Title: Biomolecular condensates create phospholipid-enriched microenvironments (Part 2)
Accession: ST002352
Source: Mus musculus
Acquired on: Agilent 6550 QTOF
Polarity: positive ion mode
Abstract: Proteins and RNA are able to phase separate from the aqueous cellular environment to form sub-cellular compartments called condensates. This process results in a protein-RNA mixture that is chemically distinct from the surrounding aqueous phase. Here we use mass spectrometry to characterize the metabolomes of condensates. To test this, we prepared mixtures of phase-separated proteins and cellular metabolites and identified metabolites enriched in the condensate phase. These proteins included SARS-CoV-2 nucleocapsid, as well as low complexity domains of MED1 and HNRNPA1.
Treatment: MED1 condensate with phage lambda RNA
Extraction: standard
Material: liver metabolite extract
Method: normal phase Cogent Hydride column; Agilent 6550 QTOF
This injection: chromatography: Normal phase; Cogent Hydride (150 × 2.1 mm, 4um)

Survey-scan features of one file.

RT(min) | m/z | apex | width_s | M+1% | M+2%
9.54 | 401.3 | 1.1e5 | 14 | 17 | -
9.56 | 784.5 | 2.8e5 | 12 | 36 | 11
9.57 | 366.1 | 7.7e4 | 6 | - | -
9.57 | 89.1 | 5.4e4 | 66 | - | -
9.61 | 102.1 | 1.0e5 | 8 | - | -
9.61 | 666.4 | 7.9e4 | 9 | 36 | -
9.62 | 120.1 | 6.4e5 | 7 | 5 | -
9.62 | 771.5 | 8.2e4 | 10 | 39 | -
9.62 | 772.0 | 6.7e4 | 12 | - | -
9.62 | 74.1 | 5.3e4 | 5 | - | -
9.69 | 385.1 | 2.3e5 | 20 | 17 | -
9.69 | 174.1 | 1.8e5 | 18 | - | -
9.71 | 307.1 | 2.3e7 | 21 | - | -
9.71 | 261.1 | 1.0e5 | 18 | - | -
9.72 | 203.1 | 1.1e5 | 9 | - | -
9.75 | 291.1 | 2.0e5 | 14 | 13 | -
9.75 | 490.3 | 1.3e5 | 9 | 22 | -
9.77 | 308.1 | 4.3e6 | 12 | 20 | 8
9.77 | 345.1 | 4.6e5 | 11 | 14 | 9
9.79 | 308.1 | 7.5e6 | 9 | 11 | 4
9.79 | 329.1 | 7.9e5 | 13 | 13 | -
9.79 | 615.2 | 2.0e5 | 8 | 24 | -
9.85 | 165.1 | 1.9e5 | 7 | - | -
9.85 | 263.1 | 1.1e5 | 13 | - | -
9.87 | 423.3 | 1.0e5 | 15 | - | -
9.87 | 793.5 | 5.1e4 | 12 | - | -
9.89 | 210.1 | 2.2e5 | 8 | 11 | -
9.89 | 828.5 | 1.3e5 | 15 | 42 | -
9.89 | 710.4 | 6.7e4 | 9 | 37 | -
9.89 | 118.1 | 5.9e4 | 19 | - | -
9.94 | 293.1 | 1.0e7 | 9 | - | -
9.94 | 148.1 | 1.3e6 | 6 | 5 | -
9.94 | 130.1 | 2.0e5 | 8 | - | -
9.94 | 295.1 | 1.9e5 | 9 | 10 | -
9.94 | 315.1 | 1.9e5 | 9 | 11 | -
9.94 | 331.1 | 1.6e5 | 9 | - | -
9.94 | 205.1 | 1.3e5 | 9 | - | -
9.94 | 84.0 | 7.6e4 | 7 | - | -
9.95 | 371.1 | 6.6e4 | 8 | - | -
9.97 | 534.3 | 1.1e5 | 9 | 26 | -
